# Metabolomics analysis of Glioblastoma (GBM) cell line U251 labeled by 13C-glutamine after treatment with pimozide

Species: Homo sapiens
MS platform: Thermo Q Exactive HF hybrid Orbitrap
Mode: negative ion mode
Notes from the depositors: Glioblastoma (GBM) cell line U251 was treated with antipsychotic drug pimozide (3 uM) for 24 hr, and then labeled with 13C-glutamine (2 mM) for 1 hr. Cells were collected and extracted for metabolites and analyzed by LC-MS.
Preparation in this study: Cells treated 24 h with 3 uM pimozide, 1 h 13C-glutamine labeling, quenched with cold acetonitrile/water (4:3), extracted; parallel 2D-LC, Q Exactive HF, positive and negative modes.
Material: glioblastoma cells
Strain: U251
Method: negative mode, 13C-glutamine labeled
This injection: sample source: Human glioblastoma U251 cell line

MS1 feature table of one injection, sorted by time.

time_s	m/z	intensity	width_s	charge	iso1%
132	215.051	1.7e5	1	-	-
132	270.207	3.1e5	1	1	8
132	185.082	2.4e5	2	-	-
132	129.056	2.4e5	2	-	-
132	197.082	1.4e5	1	-	-
132	187.134	2.0e5	3	-	-
132	68.996	1.6e5	1	-	-
132	255.066	8.5e5	1	1	18
132	187.098	5.0e5	1	-	-
133	145.087	2.3e5	1	-	-
133	239.129	2.2e5	1	-	-
133	173.118	1.6e5	3	-	-
134	164.957	1.4e5	21	-	-
134	175.044	2.8e5	16	-	-
134	310.163	1.5e5	2	-	-
134	340.153	1.3e5	2	-	-
134	271.057	1.3e5	7	-	-
134	278.152	3.7e5	2	1	17
135	558.899	1.6e5	89	-	-
135	171.066	1.4e5	4	-	-
136	121.029	3.0e5	16	-	-
137	102.957	1.4e5	33	-	-
137	126.936	2.1e5	15	-	-
137	128.959	1.8e5	67	-	-
137	173.118	1.7e5	4	-	-
137	127.001	1.8e5	11	-	-
137	83.025	1.8e5	80	-	-
140	130.051	1.6e5	17	-	-
140	160.954	1.4e5	9	-	-
140	607.077	3.9e5	51	1	29
140	204.944	3.4e5	10	-	-
142	228.160	5.6e5	4	-	-
142	159.103	5.1e5	1	1	10
142	225.055	2.0e5	1	-	-
142	138.020	2.0e5	1	-	-
142	131.071	3.1e5	2	-	-
142	157.051	2.8e5	1	-	-
142	246.981	1.6e5	1	-	-
142	240.991	1.4e5	1	-	-
143	145.087	6.1e5	1	1	7
143	170.987	1.9e5	2	-	-
144	233.103	1.5e5	2	-	-
145	117.056	5.9e5	2	-	-
145	290.874	3.2e5	7	-	-
145	159.066	1.8e5	3	-	-
145	226.012	2.1e5	6	-	-
145	288.876	3.5e5	6	1	6
145	200.129	2.1e5	2	-	-
146	164.012	2.9e5	7	-	-
146	257.077	4.0e5	5	-	-
146	196.023	5.1e5	8	-	-
146	68.996	1.9e5	26	-	-
147	228.993	2.0e5	10	-	-
147	231.062	1.9e5	15	-	-
147	261.072	1.9e5	17	-	-
147	604.905	1.7e5	57	-	-
147	103.040	1.6e5	21	-	-
148	113.024	1.3e5	22	-	-
149	177.040	2.8e5	6	-	-
149	364.081	1.7e5	9	-	-
150	309.075	1.4e5	12	-	-
151	404.053	2.9e5	13	-	-
152	85.029	4.4e5	6	1	4
152	359.995	2.4e5	14	-	-
152	272.088	1.5e5	14	-	-
152	328.058	8.6e5	15	-	-
152	613.161	3.2e5	10	1	30
152	288.119	2.5e5	7	-	-
152	432.488	1.4e5	12	-	-
152	86.008	1.5e5	4	-	-
153	130.023	1.5e5	6	-	-
154	160.061	4.1e5	7	-	-
154	86.008	1.3e5	3	-	-
157	304.078	1.4e5	13	-	-
158	117.019	3.2e5	7	-	-
158	260.934	1.5e5	4	-	-
158	212.980	1.8e5	4	-	-
158	161.009	2.3e5	5	-	-
158	150.980	1.8e5	4	-	-
158	71.014	1.1e6	4	-	-
158	182.991	5.3e5	5	-	-
158	112.012	2.1e5	17	-	-
159	217.016	4.7e5	17	-	-
160	68.996	1.4e5	6	-	-
161	289.936	2.7e5	20	-	-
163	166.051	1.4e5	17	-	-
163	102.949	1.5e5	115	-	-
167	217.083	1.1e6	18	-	-
167	305.018	1.8e5	17	-	-
167	196.023	3.1e5	32	-	-
170	244.046	7.4e5	21	-	-
170	161.009	1.5e5	9	-	-
172	134.865	1.0e6	38	-	-
172	132.868	1.0e6	40	-	-
172	71.014	5.3e5	20	-	-
172	85.029	2.8e5	19	-	-
172	231.014	4.3e5	16	1	10
173	136.863	4.0e5	38	-	-
176	259.004	2.0e5	6	-	-
176	190.929	1.0e6	122	-	-
176	159.030	5.9e5	51	-	-
176	160.061	3.8e5	25	-	-
178	168.067	2.9e5	10	1	6
178	146.939	5.3e5	123	-	-
179	86.008	1.5e5	33	-	-
180	164.836	6.1e5	35	-	-
180	151.026	1.6e5	8	-	-
181	279.839	2.2e5	14	-	-
182	275.845	7.2e5	17	1	7
182	113.024	1.5e5	7	-	-
183	289.067	3.2e5	15	-	-
184	253.908	1.4e5	17	-	-
185	164.012	1.9e5	28	-	-
185	252.900	1.7e5	16	-	-
186	257.077	1.9e5	9	-	-
186	130.039	1.4e5	30	-	-
186	227.960	1.4e5	15	-	-
187	292.870	8.8e5	16	1	8
187	286.881	1.8e5	16	-	-
194	69.009	2.9e5	116	-	-
194	86.008	1.6e5	14	-	-
195	127.870	1.9e5	23	-	-
195	125.873	2.8e5	25	-	-
196	213.889	1.6e5	22	-	-
197	259.004	1.8e5	40	-	-
199	259.816	5.5e5	23	-	-
200	179.841	1.9e5	26	-	-
200	217.865	1.4e5	22	-	-
200	215.868	2.2e5	21	-	-
202	181.838	1.5e5	24	-	-
202	167.837	1.3e5	27	-	-
202	144.030	3.4e5	4	-	-
202	304.871	1.8e5	4	-	-
202	306.868	1.6e5	4	-	-
203	288.120	2.0e5	15	-	-
204	201.802	4.8e5	26	-	-
204	193.815	2.4e5	26	-	-
204	350.895	1.6e5	12	-	-
205	348.898	1.8e5	13	-	-
206	73.029	5.4e5	23	-	-
206	281.854	5.3e5	13	-	-
206	99.009	2.6e5	24	-	-
208	169.834	1.8e5	27	-	-
209	241.884	9.1e5	13	-	-
209	243.881	5.7e5	13	1	6
209	207.837	4.7e5	20	-	-
209	205.840	4.9e5	21	-	-
209	209.834	1.6e5	20	-	-
209	256.822	1.3e5	22	-	-
209	219.845	1.4e5	20	-	-
210	153.869	1.8e5	20	-	-
210	137.036	2.1e5	27	1	6
212	216.944	3.1e5	18	-	-
212	199.942	1.4e5	20	-	-
213	190.889	2.3e5	106	-	-
213	290.928	2.2e5	5	1	10
214	276.017	2.3e5	5	1	11
214	184.890	1.5e5	105	-	-
215	187.889	1.5e5	105	-	-
217	86.008	1.5e5	23	-	-
218	154.062	2.8e5	23	-	-
219	147.030	2.3e5	22	-	-
219	144.030	4.3e5	22	1	6
220	325.996	1.5e5	7	-	-
220	248.054	2.5e5	7	1	14
220	171.947	1.8e5	36	-	-
221	144.923	8.7e5	50	-	-
221	175.025	1.7e5	21	-	-
222	115.921	7.9e5	47	-	-
222	279.038	6.4e5	7	1	11
222	101.934	1.5e5	47	-	-
222	100.934	1.3e6	48	-	-
223	118.924	1.6e5	26	1	15
223	178.978	5.7e5	89	-	-
223	206.973	2.8e5	85	-	-
223	188.888	1.7e5	104	-	-
223	306.058	1.7e5	8	-	-
223	243.062	2.9e5	8	-	-
223	289.067	1.7e5	9	1	13
224	235.926	5.9e5	56	1	7
227	240.051	4.0e5	9	-	-
227	187.942	2.7e5	31	-	-
227	419.987	5.7e5	7	1	23
227	198.936	3.5e5	91	-	-
227	418.979	1.9e5	6	-	-
227	402.984	1.6e5	8	1	29
227	110.025	1.3e5	9	-	-
227	342.044	3.5e5	11	-	-
227	641.132	1.8e5	4	1	32
231	150.056	1.6e5	25	-	-
231	303.972	1.7e5	12	-	-
232	198.075	1.5e5	26	-	-
232	276.017	4.4e5	24	1	10
232	204.043	1.4e5	10	-	-
233	151.026	2.6e5	31	-	-
233	213.010	1.7e5	12	-	-
233	133.014	3.7e5	32	-	-
233	86.008	1.4e5	32	-	-
235	173.926	1.5e5	36	-	-
236	144.965	1.5e5	2	-	-
237	149.994	1.1e6	2	1	6
238	275.088	1.3e5	14	-	-
238	139.002	1.8e5	2	-	-
239	238.981	1.5e5	2	-	-
240	205.036	1.5e5	28	-	-
241	88.040	1.6e5	18	-	-
242	303.083	9.5e5	7	1	14
242	124.955	2.5e5	2	-	-
242	253.083	3.7e5	4	1	12
242	383.122	1.9e5	10	-	-
242	326.987	1.4e5	3	-	-
243	285.072	1.6e5	6	-	-
243	325.996	1.5e5	17	-	-
243	248.054	2.9e5	21	-	-
243	358.994	1.3e5	6	-	-
243	98.949	7.8e5	2	-	-
243	100.946	2.5e5	2	-	-
243	182.071	1.3e5	20	-	-
243	200.998	1.8e5	3	-	-
243	391.000	1.3e5	6	-	-
244	244.985	4.0e5	3	-	-
244	180.989	2.9e5	4	-	-
244	308.997	3.1e5	7	1	9
244	98.956	4.0e5	2	-	-
244	276.991	2.9e5	6	1	6
245	218.986	1.6e5	2	-	-
245	128.997	1.6e5	2	-	-
246	192.991	1.8e5	5	-	-
246	321.210	1.7e5	2	1	17
246	337.205	1.4e5	2	1	19
246	373.011	1.8e5	7	1	8
246	216.014	1.4e5	2	-	-
246	194.988	1.2e6	2	1	4
246	309.173	2.7e5	2	1	19
246	341.004	2.0e5	8	1	12
246	293.179	8.0e5	2	1	17
246	168.989	5.4e5	2	-	-
246	162.999	2.2e5	2	-	-
246	353.200	1.6e5	2	1	18
247	212.979	3.0e5	1	-	-
247	279.163	1.8e5	2	1	21
247	149.987	3.8e5	1	-	-
247	355.020	1.7e5	6	-	-
247	224.997	1.4e5	4	-	-
247	422.087	1.8e5	20	1	23
248	323.013	1.9e5	8	-	-
248	291.007	3.3e5	9	-	-
248	182.009	3.2e5	2	-	-
248	186.114	2.0e5	6	-	-
248	117.056	1.5e5	4	-	-
248	150.999	1.6e5	2	-	-
248	130.992	1.1e6	2	1	3
249	118.992	1.1e6	2	-	-
249	259.001	5.5e5	6	1	8
249	174.999	1.7e5	2	-	-
249	181.014	2.0e5	2	-	-
249	99.926	8.4e5	46	-	-
249	209.085	8.9e5	1	1	8
249	226.995	6.3e5	5	1	6
249	137.036	2.6e5	6	-	-
249	142.992	1.3e5	2	-	-
250	138.971	2.6e5	2	-	-
250	339.200	2.7e5	3	-	-
250	273.016	2.5e5	8	-	-
251	241.010	3.5e5	6	1	9
251	325.184	7.3e5	3	1	21
251	240.974	4.0e5	1	-	-
251	175.061	1.8e5	2	-	-
251	196.984	1.4e5	2	-	-
251	311.168	5.5e5	3	1	18
251	209.004	3.6e5	4	-	-
251	208.984	3.0e5	2	-	-
251	272.980	2.4e5	2	-	-
252	176.998	6.2e5	4	1	6
252	297.153	1.8e5	3	1	23
252	162.999	2.5e5	2	-	-
253	129.056	8.7e5	2	1	7
253	156.066	1.9e5	2	-	-
254	226.978	1.2e6	1	1	4
254	258.983	1.4e5	2	-	-
255	357.055	6.3e5	2	1	11
255	296.981	3.6e5	2	-	-
255	211.000	1.6e5	6	-	-
255	115.004	1.2e6	2	1	5
255	170.987	9.9e5	2	1	5
255	254.989	4.1e5	2	-	-
255	190.994	2.8e5	2	-	-
255	71.014	1.5e5	3	-	-
255	204.944	4.1e5	20	1	8
255	133.008	2.3e5	2	-	-
255	228.994	7.2e5	4	-	-
255	127.001	1.9e5	12	-	-
255	263.957	1.6e5	23	-	-
255	221.947	1.4e5	26	-	-
255	92.996	1.0e6	2	1	4
255	176.998	6.2e5	2	1	5
255	201.113	1.9e5	4	-	-
256	222.983	6.1e5	2	1	5
256	115.040	3.3e5	3	-	-
256	240.051	3.2e5	15	1	13
256	235.003	1.5e5	5	-	-
256	158.987	4.3e5	2	-	-
256	240.993	3.3e5	2	-	-
256	160.954	1.6e5	15	-	-
256	178.993	1.4e5	2	-	-
256	422.030	3.8e5	2	1	13
256	345.031	1.8e5	2	-	-
256	85.029	1.4e5	2	-	-
257	145.051	3.9e5	2	1	8
257	165.019	3.0e5	7	-	-
257	158.082	2.9e5	2	1	6
257	303.055	4.7e5	16	1	19
257	306.057	3.4e5	10	1	11
257	264.991	2.6e5	3	-	-
257	247.001	2.1e5	6	-	-
257	140.986	1.6e5	17	-	-
257	111.020	1.4e5	14	-	-
257	126.905	3.9e5	3	-	-
258	103.040	9.9e5	7	-	-
258	147.012	1.5e5	19	-	-
259	232.932	2.3e5	7	-	-
259	289.067	2.1e5	19	-	-
259	212.952	2.2e5	27	-	-
260	137.024	2.4e5	5	-	-
261	190.054	6.8e5	3	1	9
261	281.036	1.7e5	9	-	-
262	402.983	1.4e5	10	1	24
262	419.987	4.5e5	16	-	-
262	279.038	5.0e5	10	1	11
262	237.077	1.4e5	3	-	-
262	243.062	3.4e5	20	-	-
262	91.004	8.7e5	286	-	-
262	173.926	2.0e5	14	-	-
264	113.926	2.0e5	11	-	-
264	118.924	8.4e5	10	1	12
264	187.098	8.0e5	2	1	9
264	136.892	4.3e5	11	-	-
264	194.906	3.3e5	11	-	-
264	418.979	1.7e5	6	-	-
264	347.103	1.6e5	10	-	-
265	198.936	3.7e5	15	-	-
265	78.959	1.8e5	48	-	-
265	134.895	1.3e6	11	-	-
265	135.895	1.6e5	11	-	-
266	213.880	1.4e5	12	-	-
266	137.010	2.6e5	8	-	-
266	116.922	4.4e5	11	-	-
267	247.001	1.9e5	5	-	-
268	184.890	1.7e5	14	-	-
268	176.998	2.7e5	4	-	-
268	264.991	3.2e5	4	-	-
268	289.979	2.5e5	3	1	23
269	187.889	2.0e5	14	-	-
269	313.051	1.7e5	3	1	10
269	228.994	1.2e6	5	-	-
269	102.932	2.1e5	10	-	-
269	101.934	8.7e5	10	-	-
269	207.931	4.6e5	15	-	-
269	153.869	2.7e5	6	-	-
269	197.043	1.5e5	6	-	-
270	117.929	5.5e5	46	-	-
270	101.941	2.8e5	10	-	-
270	146.922	1.9e5	11	-	-
270	273.978	1.6e5	5	-	-
270	155.866	1.7e5	7	-	-
270	192.928	1.6e5	12	-	-
270	114.934	2.3e5	15	-	-
270	249.941	8.7e5	15	-	-
270	145.924	5.8e5	10	-	-
270	190.888	3.0e5	14	-	-
270	189.921	2.9e5	10	-	-
270	142.929	2.6e5	10	-	-
270	188.888	1.9e5	14	-	-
270	206.973	3.0e5	14	-	-
271	98.939	3.7e5	11	-	-
271	173.082	4.5e5	2	1	8
271	303.083	3.1e5	16	1	14
271	86.008	1.6e5	15	-	-
271	228.981	6.4e5	5	-	-
271	233.930	1.6e5	13	-	-
271	296.997	1.6e5	3	-	-
272	194.103	1.0e6	6	1	8
272	172.947	1.8e5	2	-	-
272	201.957	4.7e5	2	1	12
272	302.010	1.5e5	2	-	-
273	97.931	4.5e5	3	-	-
273	145.931	3.2e5	12	-	-
273	131.916	1.6e5	2	-	-
273	101.924	2.3e5	3	-	-
273	100.926	9.8e5	3	-	-
273	259.910	1.6e5	2	-	-
273	256.910	1.4e5	2	-	-
273	423.161	1.9e5	6	-	-
273	229.952	2.0e5	2	-	-
273	262.909	2.0e5	3	-	-
273	227.937	1.8e5	2	-	-
274	273.020	1.5e5	2	-	-
274	160.842	1.3e5	8	-	-
274	238.129	4.2e5	3	-	-
274	190.072	5.3e5	5	-	-
